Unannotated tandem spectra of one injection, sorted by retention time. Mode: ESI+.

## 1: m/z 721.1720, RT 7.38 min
Ion m/z: 133.0852,425.1910,177.1125,157.0647,124.0806,155.0983,102.0667,221.1381,199.1252,144.0757,188.1031,166.0898,146.0928,168.1064,117.0907,243.1502,210.1166,232.1288,265.1652,276.1549,549.1852,426.1927,441.2953,353.2184,373.1320,190.1221,297.0775,547.1685
RelativeIntensity: 1.00,0.50,0.47,0.32,0.29,0.29,0.28,0.25,0.24,0.24,0.23,0.22,0.20,0.19,0.18,0.18,0.14,0.12,0.11,0.10,0.10,0.10,0.10,0.09,0.09,0.09,0.09,0.07

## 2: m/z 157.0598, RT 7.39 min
Ion m/z: 128.0615,155.0603,127.0534,129.0667,115.0534,102.0454,117.0689,126.0444,103.0515,116.0575,145.0645
RelativeIntensity: 1.00,0.21,0.17,0.15,0.14,0.08,0.07,0.04,0.03,0.02,0.02

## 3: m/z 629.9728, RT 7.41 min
Ion m/z: 133.0851,177.1123,124.0798,102.0664,146.0928,155.0985,221.1379,199.1252,168.1067,243.1512,144.0766,188.1029,265.1634,166.0902,190.1198,210.1162,117.0903,232.1295,309.1904,131.0695,175.0966,134.0885,254.1430,113.0584,276.1563,212.1333,178.1156,111.0720
RelativeIntensity: 1.00,0.59,0.50,0.41,0.35,0.33,0.31,0.24,0.20,0.16,0.15,0.13,0.13,0.11,0.10,0.09,0.09,0.08,0.07,0.06,0.05,0.05,0.05,0.05,0.05,0.04,0.04,0.04

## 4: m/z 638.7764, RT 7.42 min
Ion m/z: 133.0853,177.1122,124.0798,102.0661,221.1385,155.0985,146.0930,199.1255,168.1069,265.1646,243.1511,188.1033,144.0765,166.0899,210.1161,190.1200,117.0899,309.1908,212.1335,232.1295,175.0960,134.0886,131.0700,254.1423,113.0585,287.1740,276.1567,111.0721
RelativeIntensity: 1.00,0.65,0.53,0.38,0.32,0.32,0.31,0.28,0.19,0.17,0.15,0.15,0.14,0.14,0.11,0.10,0.10,0.08,0.07,0.06,0.06,0.06,0.06,0.05,0.05,0.04,0.04,0.04

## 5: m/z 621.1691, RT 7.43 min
Ion m/z: 321.0734,133.0853,177.1122,322.0768,124.0797,102.0664,221.1383,155.0987,146.0931,199.1253,188.1033,166.0900,144.0767,168.1070,243.1512,265.1650,210.1162,190.1197,117.0911,232.1296,254.1426,339.0863,323.0786,178.1156,134.0888,131.0702,309.1895,235.7922
RelativeIntensity: 1.00,0.35,0.23,0.18,0.17,0.13,0.11,0.10,0.10,0.09,0.06,0.06,0.06,0.05,0.05,0.05,0.04,0.04,0.04,0.04,0.04,0.03,0.03,0.02,0.02,0.02,0.02,0.02

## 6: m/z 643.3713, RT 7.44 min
Ion m/z: 133.0852,177.1121,124.0799,146.0933,102.0664,221.1382,155.0984,199.1253,168.1067,188.1030,166.0896,144.0760,243.1515,265.1648,190.1198,117.0898,210.1167,232.1285,639.3571,254.1432,309.1901,639.6912,131.0695,134.0883,235.7924,212.1321,175.0965,640.0250
RelativeIntensity: 1.00,0.64,0.40,0.38,0.37,0.37,0.32,0.26,0.16,0.16,0.16,0.16,0.14,0.13,0.11,0.11,0.09,0.08,0.08,0.08,0.07,0.07,0.07,0.06,0.06,0.06,0.05,0.04

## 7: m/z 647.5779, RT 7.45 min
Ion m/z: 133.0853,177.1122,124.0796,102.0664,146.0932,221.1384,199.1250,155.0988,166.0903,168.1069,243.1513,188.1027,144.0765,265.1647,210.1166,232.1290,117.0903,254.1433,190.1197,131.0694,309.1909,175.0973,212.1322,178.1156,276.1552,287.1728,113.0587,279.8215
RelativeIntensity: 1.00,0.66,0.45,0.36,0.36,0.33,0.27,0.26,0.22,0.20,0.18,0.18,0.18,0.17,0.14,0.11,0.10,0.10,0.10,0.08,0.07,0.05,0.05,0.05,0.05,0.05,0.05,0.04

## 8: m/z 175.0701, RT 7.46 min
Ion m/z: 117.0689,128.0611,115.0533,155.0596,129.0679,157.0638,118.0728,127.0533,131.0842,116.0598,130.0713,101.0021,107.0482,145.0624,103.0530,102.0460,156.0631,126.0448,116.0036
RelativeIntensity: 1.00,0.81,0.51,0.28,0.25,0.13,0.08,0.08,0.08,0.06,0.04,0.04,0.03,0.03,0.03,0.03,0.02,0.02,0.02

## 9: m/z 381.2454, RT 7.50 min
Ion m/z: 150.0569,379.2715,112.0856,117.0698,104.0530,116.0691,175.1205,138.0648,121.1023,243.0890,95.0833,134.0267,152.0572,286.2059,105.0308,217.1083,232.0946,115.0867,107.0840,131.0485,154.0603,154.9842,158.0951,110.0588,119.0846,97.0745,338.2545,263.1060
RelativeIntensity: 1.00,0.97,0.81,0.79,0.78,0.76,0.76,0.69,0.58,0.56,0.53,0.52,0.43,0.42,0.41,0.40,0.39,0.39,0.36,0.31,0.31,0.31,0.31,0.30,0.30,0.29,0.29,0.28

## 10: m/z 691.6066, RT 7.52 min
Ion m/z: 133.0851,177.1120,124.0800,221.1378,102.0665,146.0930,144.0761,155.0986,188.1032,168.1069,166.0901,199.1245,265.1643,210.1159,243.1513,190.1198,117.0901,254.1433,232.1300,309.1903,212.1326,113.0583,276.1570,175.0968,355.2707,134.0883,279.8193,287.1745
RelativeIntensity: 1.00,0.56,0.42,0.35,0.33,0.25,0.25,0.22,0.22,0.21,0.20,0.19,0.18,0.14,0.14,0.13,0.13,0.13,0.12,0.10,0.09,0.06,0.06,0.05,0.05,0.05,0.05,0.05

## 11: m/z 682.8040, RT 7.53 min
Ion m/z: 133.0852,177.1121,124.0800,221.1386,102.0660,155.0980,146.0932,166.0902,144.0759,188.1041,265.1643,199.1253,117.0902,168.1064,210.1163,243.1500,254.1422,232.1303,190.1198,279.8197,355.2690,175.0968,131.0694,212.1333,193.1118,134.0870,309.1900,151.0843
RelativeIntensity: 1.00,0.62,0.40,0.31,0.29,0.29,0.25,0.17,0.16,0.16,0.16,0.15,0.14,0.12,0.12,0.12,0.11,0.11,0.09,0.09,0.09,0.08,0.08,0.07,0.06,0.06,0.05,0.05

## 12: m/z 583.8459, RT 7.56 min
Ion m/z: 299.1652,133.0852,124.0799,177.1120,102.0663,146.0929,155.0988,221.1388,168.1063,300.1685,199.1249,309.1790,144.0767,190.1198,188.1030,166.0897,265.1646,243.1512,210.1159,232.1291,212.1328,117.0899,301.1632,131.0705,134.0886,175.0965,254.1432,193.1121
RelativeIntensity: 1.00,0.76,0.46,0.43,0.41,0.27,0.24,0.17,0.17,0.15,0.14,0.14,0.10,0.09,0.09,0.08,0.07,0.07,0.06,0.06,0.05,0.05,0.05,0.04,0.04,0.04,0.04,0.03

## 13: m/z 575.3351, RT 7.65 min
Ion m/z: 133.0853,102.0663,124.0798,177.1122,299.1647,146.0930,144.0764,155.0983,166.0903,168.1067,221.1389,117.0904,300.1684,188.1028,134.0885,111.0721,199.1246,131.0701,210.1165,190.1197,113.0584,175.0956,115.0741,265.1652,232.1309,254.1432
RelativeIntensity: 1.00,0.76,0.70,0.34,0.29,0.28,0.15,0.13,0.10,0.09,0.07,0.07,0.07,0.06,0.06,0.06,0.05,0.05,0.04,0.03,0.03,0.03,0.03,0.02,0.02,0.02

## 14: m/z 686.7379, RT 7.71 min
Ion m/z: 133.0853,102.0663,124.0800,177.1126,236.1286,429.1858,146.0929,144.0763,411.1768,166.0905,155.0981,188.1023,430.1888,117.0897,221.1385,131.0681,168.1060,683.3171,237.1303,232.1280,199.1253,176.0546,412.1781,219.1006,291.1539,254.1398,134.0880,393.1653
RelativeIntensity: 1.00,0.66,0.62,0.48,0.42,0.40,0.30,0.26,0.24,0.19,0.19,0.16,0.14,0.11,0.11,0.11,0.10,0.10,0.09,0.08,0.07,0.07,0.07,0.07,0.06,0.06,0.06,0.06

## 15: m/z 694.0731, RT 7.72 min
Ion m/z: 133.0851,124.0800,102.0662,177.1124,146.0936,144.0767,188.1030,166.0901,168.1066,221.1378,155.0991,117.0908,254.1423,210.1163,115.0741,131.0702,235.7936,113.0582,134.0906,232.1304,385.2081,212.1316,111.0715,175.0962,342.2666,190.1202,279.8207,178.1164
RelativeIntensity: 1.00,0.69,0.50,0.35,0.26,0.26,0.21,0.17,0.14,0.13,0.12,0.10,0.08,0.07,0.07,0.07,0.06,0.06,0.06,0.06,0.06,0.05,0.05,0.05,0.05,0.05,0.04,0.04

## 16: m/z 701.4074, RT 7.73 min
Ion m/z: 133.0854,177.1123,124.0801,102.0662,146.0932,221.1385,144.0759,166.0906,155.0988,168.1065,190.1201,117.0899,188.1014,265.1648,232.1290,199.1244,210.1160,221.1190,243.1505,175.0961,131.0692,276.1552,403.2805,309.1901,212.1348,193.1097,219.1236,254.1420
RelativeIntensity: 1.00,0.65,0.50,0.45,0.37,0.34,0.26,0.24,0.23,0.22,0.19,0.18,0.18,0.17,0.17,0.16,0.14,0.12,0.12,0.11,0.08,0.08,0.08,0.07,0.07,0.06,0.05,0.05

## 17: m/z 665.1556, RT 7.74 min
Ion m/z: 133.0852,102.0664,124.0800,177.1123,351.0836,146.0930,144.0764,166.0901,155.0986,188.1029,117.0901,221.1385,210.1166,168.1068,352.0864,232.1287,134.0882,337.0664,131.0691,113.0590,190.1193,199.1250,254.1431,115.0742,235.7934,661.8741,661.3665,175.0956
RelativeIntensity: 1.00,0.68,0.63,0.39,0.38,0.29,0.28,0.26,0.16,0.13,0.13,0.12,0.11,0.10,0.08,0.07,0.06,0.06,0.06,0.05,0.05,0.05,0.04,0.04,0.04,0.04,0.03,0.03

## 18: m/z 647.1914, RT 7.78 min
Ion m/z: 133.0853,102.0663,124.0797,177.1120,146.0933,155.0981,144.0760,117.0900,166.0896,190.1199,168.1068,188.1034,131.0695,210.1166,134.0883,221.1390,232.1277,337.0695,111.0719,175.0957,199.1254,115.0745,113.0584,180.1066,254.1419,265.1655,525.2897,164.0942
RelativeIntensity: 1.00,0.64,0.62,0.38,0.37,0.23,0.20,0.17,0.16,0.12,0.12,0.11,0.08,0.07,0.07,0.06,0.05,0.05,0.05,0.05,0.05,0.05,0.04,0.03,0.03,0.03,0.03,0.03

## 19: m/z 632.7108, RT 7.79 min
Ion m/z: 133.0852,102.0664,124.0798,177.1122,146.0930,144.0764,166.0900,155.0981,221.1388,168.1073,188.1028,131.0695,117.0906,210.1160,134.0887,115.0747,111.0726,157.0839,254.1418,175.0971,199.1245,276.1557,232.1306,265.1640,178.1153,113.0592,149.0842,190.1193
RelativeIntensity: 1.00,0.72,0.61,0.36,0.31,0.23,0.14,0.13,0.12,0.11,0.10,0.10,0.08,0.06,0.06,0.06,0.05,0.05,0.05,0.05,0.05,0.04,0.04,0.03,0.03,0.03,0.03,0.03

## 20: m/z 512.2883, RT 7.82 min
Ion m/z: 512.2931,133.0850,124.0801,102.0667,177.1122,146.0935,419.2528,168.1069,155.0991,348.7149,221.1387,166.0902,144.0763,419.7544,188.1029,349.2155,199.1271,353.7085,362.7092,117.0908,188.0698,363.2130,134.0887,193.1087,159.0933,354.2033,195.1491,503.7847
RelativeIntensity: 1.00,0.50,0.33,0.26,0.19,0.15,0.09,0.08,0.08,0.07,0.07,0.06,0.06,0.06,0.05,0.04,0.04,0.04,0.04,0.04,0.04,0.03,0.03,0.02,0.02,0.02,0.02,0.02

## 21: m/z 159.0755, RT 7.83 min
Ion m/z: 115.0531,117.0691,128.0615,144.0557,116.0597,131.0850,141.0689,129.0696,118.0726,105.0691,127.0522,143.0846,130.0724,155.0618,103.0533,116.9761,131.0497,157.0672,139.0525,132.0900,145.0587,126.9505,126.0466,102.0433,107.9938,142.0755,103.0030,105.0408
RelativeIntensity: 1.00,0.62,0.36,0.31,0.31,0.15,0.14,0.12,0.12,0.11,0.11,0.07,0.06,0.05,0.04,0.03,0.03,0.03,0.03,0.03,0.03,0.03,0.03,0.03,0.02,0.02,0.02,0.02

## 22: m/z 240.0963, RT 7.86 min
Ion m/z: 225.0773,152.0623,194.0950,222.0925,181.0645,195.0807,153.0694,165.0699,167.0857,193.0896,196.0759,194.0727,224.0728,117.0691,168.0806,166.0757,226.0821,115.0542,210.0903,197.0839,196.1713,177.0695,197.0579,192.0832,221.0844,103.0535,184.0520,176.0626
RelativeIntensity: 1.00,0.78,0.75,0.61,0.37,0.37,0.37,0.36,0.27,0.24,0.23,0.23,0.21,0.20,0.20,0.17,0.16,0.16,0.15,0.15,0.15,0.14,0.13,0.13,0.13,0.12,0.12,0.12

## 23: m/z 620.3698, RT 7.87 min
Ion m/z: 133.0851,102.0664,124.0798,177.1118,146.0934,144.0764,155.0989,166.0904,168.1069,188.1026,117.0906,221.1381,134.0889,131.0701,190.1197,210.1163,199.1264,232.1292,111.0723,115.0746,212.1329,113.0583,254.1434,175.0961,193.1109,265.1655,149.0848,178.1172
RelativeIntensity: 1.00,0.67,0.64,0.40,0.26,0.21,0.15,0.12,0.12,0.12,0.10,0.09,0.06,0.06,0.06,0.05,0.05,0.04,0.03,0.03,0.03,0.03,0.03,0.03,0.03,0.02,0.02,0.02

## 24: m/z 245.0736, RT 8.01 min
Ion m/z: 95.0860,120.0795,154.0738,115.0533,98.0588,152.0624,174.0056,131.0499,167.0835,141.9980,165.0697,155.0864,117.0690,117.0324,103.0538,151.0062,153.0672,195.0802,165.0034,121.0983,212.0813,111.0041,128.0627,194.0723,153.8935,178.0786,196.0183,129.0695
RelativeIntensity: 1.00,0.92,0.58,0.57,0.48,0.46,0.46,0.44,0.43,0.42,0.42,0.35,0.31,0.27,0.26,0.26,0.26,0.26,0.25,0.25,0.24,0.23,0.23,0.23,0.21,0.21,0.21,0.21

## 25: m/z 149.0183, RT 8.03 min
Ion m/z: 103.0529,121.0284,149.0216,104.0572,95.0492,105.0698,131.0482,122.0523,135.1024,132.0687,103.0823,99.9607,111.0452,147.0791,105.0429,121.1559,133.9564,120.0796,102.9515,129.0648,135.9292,136.1058,107.0860,121.9386,103.9614,125.0175,106.9737,120.0537
RelativeIntensity: 1.00,0.90,0.36,0.19,0.13,0.13,0.11,0.10,0.08,0.07,0.07,0.06,0.06,0.06,0.05,0.05,0.05,0.05,0.05,0.05,0.04,0.04,0.04,0.04,0.04,0.03,0.03,0.03

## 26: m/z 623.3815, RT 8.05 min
Ion m/z: 133.0851,102.0663,124.0800,177.1125,146.0930,144.0766,155.0983,117.0904,166.0900,168.1069,221.1381,188.1034,134.0886,115.0744,99.0793,199.1257,131.0705,210.1168,190.1201,113.0594,111.0717,232.1312,623.3865,178.1166,149.0843,175.0957,265.1638,276.1556
RelativeIntensity: 1.00,0.71,0.70,0.34,0.33,0.19,0.14,0.12,0.11,0.09,0.08,0.08,0.07,0.06,0.06,0.05,0.05,0.05,0.04,0.04,0.04,0.03,0.03,0.03,0.03,0.03,0.03,0.02

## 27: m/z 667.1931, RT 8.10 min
Ion m/z: 133.0854,124.0798,102.0664,177.1122,146.0933,144.0764,155.0991,117.0905,168.1065,166.0900,221.1384,188.1027,131.0695,134.0879,190.1192,199.1264,367.0770,111.0723,210.1162,115.0740,232.1289,113.0598,178.1155,99.0795,193.1115,254.1426,159.0998,221.1175
RelativeIntensity: 1.00,0.61,0.60,0.36,0.26,0.20,0.15,0.14,0.12,0.11,0.09,0.08,0.06,0.06,0.05,0.05,0.05,0.05,0.05,0.04,0.04,0.04,0.04,0.04,0.03,0.03,0.03,0.02

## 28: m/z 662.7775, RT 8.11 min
Ion m/z: 133.0852,102.0663,124.0798,177.1123,146.0935,155.0984,117.0900,144.0767,166.0901,168.1069,188.1033,221.1380,210.1174,134.0885,111.0718,315.1590,131.0701,232.1285,190.1207,254.1427,149.0853,175.0966,199.1260,99.0786,178.1152,243.1513,115.0748,367.0784
RelativeIntensity: 1.00,0.77,0.69,0.43,0.36,0.22,0.18,0.17,0.14,0.13,0.12,0.10,0.08,0.07,0.07,0.07,0.07,0.06,0.05,0.04,0.04,0.04,0.04,0.04,0.03,0.03,0.03,0.03

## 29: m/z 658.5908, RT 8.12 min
Ion m/z: 133.0852,124.0798,102.0664,177.1124,146.0932,315.1601,117.0905,166.0898,155.0987,188.1035,144.0765,221.1381,168.1074,313.1817,131.0693,210.1148,232.1290,199.1248,134.0892,316.1624,190.1200,113.0593,235.7928,111.0721,115.0731,175.0964,99.0795,254.1416
RelativeIntensity: 1.00,0.74,0.65,0.35,0.34,0.30,0.14,0.14,0.13,0.13,0.12,0.10,0.10,0.10,0.07,0.07,0.06,0.06,0.05,0.05,0.05,0.05,0.04,0.04,0.04,0.04,0.04,0.03

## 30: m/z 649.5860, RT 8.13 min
Ion m/z: 133.0854,124.0798,102.0664,177.1121,146.0930,155.0982,117.0897,144.0759,166.0891,358.1277,168.1063,315.1593,367.0771,221.1375,131.0706,188.1034,190.1199,175.0968,199.1254,210.1148,241.1215,99.0792,134.0889,113.0583,193.1105,111.0705,357.2070,359.1306
RelativeIntensity: 1.00,0.77,0.71,0.41,0.28,0.18,0.17,0.13,0.13,0.12,0.10,0.09,0.09,0.09,0.09,0.08,0.08,0.07,0.06,0.06,0.06,0.05,0.04,0.04,0.04,0.04,0.03,0.03

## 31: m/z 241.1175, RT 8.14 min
Ion m/z: 212.0827,211.0752,107.0482,135.0434,165.0699,213.0893,167.0853,152.0617,163.0754,194.0724,103.0531,183.0804,135.0797,195.0803,177.0695,166.0765,197.0598,141.0692,105.0686,128.0614,134.0355,123.0431,137.0591,115.0532,117.0687,129.0689,176.0623,153.0678
RelativeIntensity: 1.00,0.53,0.52,0.45,0.44,0.30,0.24,0.22,0.21,0.18,0.17,0.17,0.16,0.16,0.16,0.15,0.14,0.14,0.14,0.09,0.09,0.09,0.08,0.08,0.07,0.07,0.07,0.06

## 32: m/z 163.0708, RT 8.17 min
Ion m/z: 152.0600,107.0484,123.0400,128.0620,121.0730,115.0547,135.0793,118.9653,149.0254,135.0375,119.0354,117.0682,136.0822,140.0548,95.0543,145.0763,106.0487,120.0542,134.0358,95.0840,113.0683,120.0860,151.9733,121.1026,147.0453,160.0745,108.0970,148.9324
RelativeIntensity: 1.00,0.84,0.55,0.54,0.53,0.47,0.45,0.34,0.33,0.31,0.30,0.28,0.27,0.27,0.25,0.25,0.24,0.24,0.24,0.23,0.23,0.21,0.19,0.18,0.18,0.18,0.17,0.17

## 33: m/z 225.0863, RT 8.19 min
Ion m/z: 149.0229,178.0769,179.0856,154.0767,141.0690,181.0636,182.0712,128.0594,153.0694,180.0897,165.0698,121.0280,150.0273,152.0626,129.0659,118.9460,166.0762,115.0528,181.0957,210.0688,177.0710,167.0847,127.0539,173.0434,211.1113,96.9379,223.0767,128.9421
RelativeIntensity: 1.00,0.36,0.33,0.25,0.24,0.20,0.19,0.19,0.15,0.13,0.13,0.13,0.12,0.12,0.10,0.10,0.09,0.07,0.06,0.06,0.05,0.05,0.05,0.04,0.04,0.04,0.04,0.04

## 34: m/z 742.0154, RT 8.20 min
Ion m/z: 133.0852,177.1122,124.0800,146.0936,221.1386,102.0663,117.0900,155.0987,168.1074,265.1641,166.0905,188.1029,144.0759,199.1258,738.4201,243.1536,99.0787,737.9186,131.0690,190.1200,212.1329,178.1144,738.6747,115.0745,353.2196,738.1757,210.1161,232.1285
RelativeIntensity: 1.00,0.59,0.43,0.39,0.38,0.33,0.27,0.26,0.22,0.19,0.16,0.15,0.14,0.13,0.12,0.12,0.11,0.11,0.11,0.10,0.09,0.08,0.08,0.08,0.08,0.08,0.07,0.07

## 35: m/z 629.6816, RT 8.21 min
Ion m/z: 325.1806,133.0855,102.0665,124.0794,177.1122,146.0934,326.1833,168.1071,155.0993,117.0899,144.0761,166.0897,134.0886,188.1021,131.0699,115.0742,210.1166,111.0719,221.1387,178.1156,327.1794,99.0794,357.1187,175.0966,125.0816,190.1197,199.1248,193.1129
RelativeIntensity: 1.00,0.88,0.71,0.60,0.34,0.27,0.21,0.15,0.15,0.15,0.13,0.10,0.08,0.07,0.06,0.05,0.05,0.05,0.05,0.04,0.04,0.04,0.04,0.04,0.04,0.03,0.03,0.02

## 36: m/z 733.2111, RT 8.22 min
Ion m/z: 133.0857,177.1119,124.0800,221.1384,146.0928,102.0663,155.0992,166.0899,117.0899,168.1073,199.1253,188.1031,144.0760,99.0791,243.1512,232.1292,265.1637,131.0691,254.1417,309.1885,210.1166,276.1556,235.7940,353.2177,190.1206,731.1639,115.0740,591.3702
RelativeIntensity: 1.00,0.58,0.41,0.32,0.31,0.26,0.24,0.24,0.22,0.19,0.18,0.18,0.17,0.15,0.14,0.13,0.11,0.10,0.09,0.09,0.08,0.08,0.08,0.08,0.08,0.07,0.07,0.06

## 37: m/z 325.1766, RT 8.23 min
Ion m/z: 325.1810,120.0805,117.0694,166.0841,118.0706,198.2227,261.1823,131.0482,245.0759,310.1554,121.0816,245.1170,114.0554,134.9784,298.0417,120.1059,278.1882,124.1032,213.0837,103.0556,112.0487,168.9613,250.2653,115.0538,221.1088,154.1315,192.0922,219.1397
RelativeIntensity: 1.00,0.13,0.09,0.04,0.03,0.03,0.03,0.03,0.02,0.02,0.02,0.01,0.01,0.01,0.01,0.01,0.01,0.01,0.01,0.01,0.01,0.01,0.01,0.01,0.01,0.01,0.01,0.01

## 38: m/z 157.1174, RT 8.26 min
Ion m/z: 128.0613,153.0692,115.0533,155.0849,127.0541,155.0600,129.0682,152.0611,126.0467,154.0760,105.0433,102.0455,129.0456,155.0172,116.0568,95.0483,139.0541,151.0547,153.0907,130.0696,103.0550,117.0556,140.0544,142.0802,150.0421,107.0873,113.9654,118.0705
RelativeIntensity: 1.00,0.83,0.71,0.47,0.46,0.40,0.28,0.28,0.25,0.22,0.14,0.10,0.07,0.06,0.06,0.05,0.05,0.05,0.05,0.05,0.04,0.04,0.04,0.03,0.03,0.03,0.03,0.03

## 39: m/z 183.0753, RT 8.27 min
Ion m/z: 128.0614,153.0693,165.0696,115.0531,155.0847,129.0682,127.0537,155.0598,154.0768,157.0655,152.0611,166.0742,156.0879,139.0541,181.0668,164.0611,141.0692,126.0456,145.0636,130.0728,103.0537,102.0448,158.0691,140.0613,168.0567,129.0441,163.0540,156.0614
RelativeIntensity: 1.00,0.69,0.62,0.60,0.56,0.34,0.32,0.28,0.27,0.21,0.16,0.11,0.10,0.09,0.08,0.07,0.07,0.07,0.07,0.07,0.06,0.03,0.03,0.03,0.03,0.03,0.03,0.03

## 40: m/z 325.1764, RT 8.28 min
Ion m/z: 325.1809,120.0801,117.0693,166.0860,115.0531,198.2222,121.0834,103.0522,310.1542,261.1804,298.0470,131.0487,152.9457,118.0714,149.0590,245.2291,242.0544,150.0629,234.1544,143.0367,199.2269
RelativeIntensity: 1.00,0.55,0.36,0.13,0.06,0.05,0.05,0.05,0.03,0.03,0.02,0.02,0.02,0.02,0.02,0.01,0.01,0.01,0.01,0.01,0.01

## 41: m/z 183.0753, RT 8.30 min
Ion m/z: 128.0610,115.0530,155.0855,129.0685,165.0705,155.0606,153.0686,157.0646,152.0613,154.0773,127.0538,141.0692,103.0524,145.0626,166.0738,164.0626,95.0489,116.0601,97.9659,130.0724,139.0535,143.0853,156.0634,156.0904,181.0652,131.0467
RelativeIntensity: 1.00,0.40,0.37,0.33,0.33,0.32,0.30,0.25,0.16,0.14,0.13,0.07,0.05,0.04,0.04,0.04,0.03,0.03,0.03,0.03,0.03,0.03,0.03,0.02,0.02,0.02

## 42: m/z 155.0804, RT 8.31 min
Ion m/z: 128.0616,153.0690,129.0691,115.0534,152.0625,127.0541,102.0466,116.0567,141.0698,126.0449,145.0632,100.9423,129.0432,151.0547,113.9624,153.1098,139.0500,130.0728,133.0397,135.0303,110.0318,135.0548,143.0575,113.0714,96.0429,104.0570,95.0470,142.0768
RelativeIntensity: 1.00,0.57,0.45,0.41,0.30,0.23,0.13,0.12,0.11,0.10,0.08,0.08,0.05,0.05,0.04,0.04,0.04,0.03,0.03,0.03,0.03,0.03,0.03,0.03,0.03,0.03,0.03,0.03

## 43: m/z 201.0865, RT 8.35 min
Ion m/z: 115.0534,155.0848,128.0613,153.0692,129.0688,117.0689,154.0765,155.0600,165.0699,141.0695,127.0536,143.0850,152.0616,116.0594,156.0884,183.0806,130.0725,105.0437,133.0644,118.0726,145.0645,166.0731,156.0630,142.0750,103.0530,181.0649,105.0687,95.0480
RelativeIntensity: 1.00,0.97,0.74,0.57,0.46,0.39,0.31,0.26,0.24,0.19,0.17,0.15,0.14,0.14,0.12,0.10,0.06,0.06,0.05,0.04,0.04,0.04,0.03,0.03,0.03,0.03,0.02,0.02

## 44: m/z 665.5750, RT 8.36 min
Ion m/z: 133.0851,177.1121,124.0799,146.0931,102.0661,221.1383,155.0984,166.0899,168.1066,188.1026,117.0903,199.1252,144.0763,99.0794,243.1513,254.1412,210.1163,232.1291,190.1197,131.0694,265.1641,134.0889,157.1224,212.1339,276.1565,309.1883,183.0808,113.0594
RelativeIntensity: 1.00,0.60,0.47,0.38,0.33,0.25,0.24,0.21,0.20,0.18,0.18,0.16,0.14,0.13,0.11,0.11,0.11,0.10,0.10,0.09,0.09,0.07,0.06,0.06,0.05,0.05,0.05,0.04

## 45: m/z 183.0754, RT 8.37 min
Ion m/z: 155.0848,165.0698,153.0691,115.0533,128.0612,129.0687,154.0763,155.0600,152.0614,127.0534,141.0696,156.0885,181.0646,166.0737,139.0534,164.0617,116.0576,168.0569,130.0723,105.0436,163.0546,126.0456,140.0601,156.0631,151.0537,145.0646,102.0454
RelativeIntensity: 1.00,0.89,0.85,0.85,0.65,0.42,0.40,0.36,0.33,0.24,0.18,0.14,0.14,0.11,0.10,0.09,0.08,0.06,0.05,0.04,0.04,0.04,0.04,0.04,0.04,0.03,0.02

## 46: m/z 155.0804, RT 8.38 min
Ion m/z: 128.0612,153.0691,115.0532,152.0616,129.0686,127.0536,126.0454,151.0533,145.0645,116.0581,105.0434,130.0723,102.0447,129.0434,141.0691,150.0452,95.0480,101.0372,139.0537
RelativeIntensity: 1.00,0.80,0.59,0.42,0.40,0.39,0.13,0.07,0.07,0.07,0.06,0.06,0.05,0.05,0.04,0.03,0.03,0.03,0.02

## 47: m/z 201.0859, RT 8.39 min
Ion m/z: 155.0849,115.0533,128.0613,153.0692,129.0687,117.0690,154.0762,155.0598,143.0850,165.0698,141.0693,127.0534,116.0592,156.0884,183.0804,152.0614,130.0726,105.0434,133.0643,118.0720,166.0734,145.0643,142.0750,156.0634,103.0533,105.0686,144.0888,126.0456
RelativeIntensity: 1.00,0.93,0.80,0.52,0.51,0.43,0.29,0.27,0.25,0.24,0.18,0.17,0.13,0.12,0.12,0.12,0.05,0.05,0.05,0.04,0.04,0.04,0.03,0.03,0.02,0.02,0.02,0.02

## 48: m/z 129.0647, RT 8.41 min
Ion m/z: 129.0659,102.0454,127.0531,103.0525,105.0417,116.0567,126.0445,95.0474,108.0555
RelativeIntensity: 1.00,0.92,0.65,0.25,0.21,0.16,0.16,0.15,0.13

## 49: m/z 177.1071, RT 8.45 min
Ion m/z: 115.0532,101.0031,155.0854,128.0598,116.0595,121.0306,129.0700,153.0683,108.0781,117.0697,149.0226,156.0627,97.9922,103.0537,126.0126,122.0804,112.0258,149.0384,168.0558,120.0722,154.0836,157.0668,113.0369,118.0583,119.0483,118.0738,131.0839,101.0793
RelativeIntensity: 1.00,0.82,0.82,0.58,0.54,0.51,0.49,0.44,0.43,0.43,0.37,0.31,0.28,0.27,0.26,0.20,0.18,0.18,0.18,0.17,0.17,0.17,0.16,0.16,0.16,0.15,0.15,0.14

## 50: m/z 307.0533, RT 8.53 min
Ion m/z: 135.0910,118.0648,106.0640,136.9742,203.1516,262.2190,95.0845,129.0700,136.0894,199.1783,152.9425,134.9555,248.1759,209.1187,98.9838,237.1155,154.9879,224.1406,145.0639,176.0548,286.2007,105.0675,227.1761,165.1404,258.2234,139.9754,223.0497,229.1929
RelativeIntensity: 1.00,0.34,0.19,0.15,0.14,0.12,0.12,0.09,0.08,0.07,0.07,0.07,0.07,0.06,0.06,0.06,0.05,0.05,0.05,0.05,0.05,0.04,0.04,0.04,0.04,0.04,0.04,0.04

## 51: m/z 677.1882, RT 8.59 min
Ion m/z: 133.0856,124.0803,102.0662,177.1122,146.0930,144.0762,166.0902,155.0980,188.1031,117.0905,99.0796,168.1068,210.1169,221.1381,115.0746,131.0696,232.1289,134.0884,113.0593,190.1205,157.1226,199.1255,254.1422,185.1157,175.0953,273.1702,178.1157,111.0720
RelativeIntensity: 1.00,0.66,0.63,0.44,0.29,0.28,0.21,0.16,0.15,0.15,0.15,0.14,0.10,0.10,0.10,0.08,0.07,0.07,0.06,0.06,0.05,0.05,0.05,0.04,0.03,0.03,0.03,0.03

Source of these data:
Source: Photorhabdus or Xenorhabdus
Instrument: impact
Preparation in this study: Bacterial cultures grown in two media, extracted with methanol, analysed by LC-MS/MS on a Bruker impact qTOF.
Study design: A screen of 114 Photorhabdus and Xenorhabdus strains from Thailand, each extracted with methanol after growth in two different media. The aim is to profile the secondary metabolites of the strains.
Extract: methanol
Method: Bruker impact qTOF LC-MS/MS
Material: bacterial culture extract
Data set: PhotoXeno Thai screen
MassIVE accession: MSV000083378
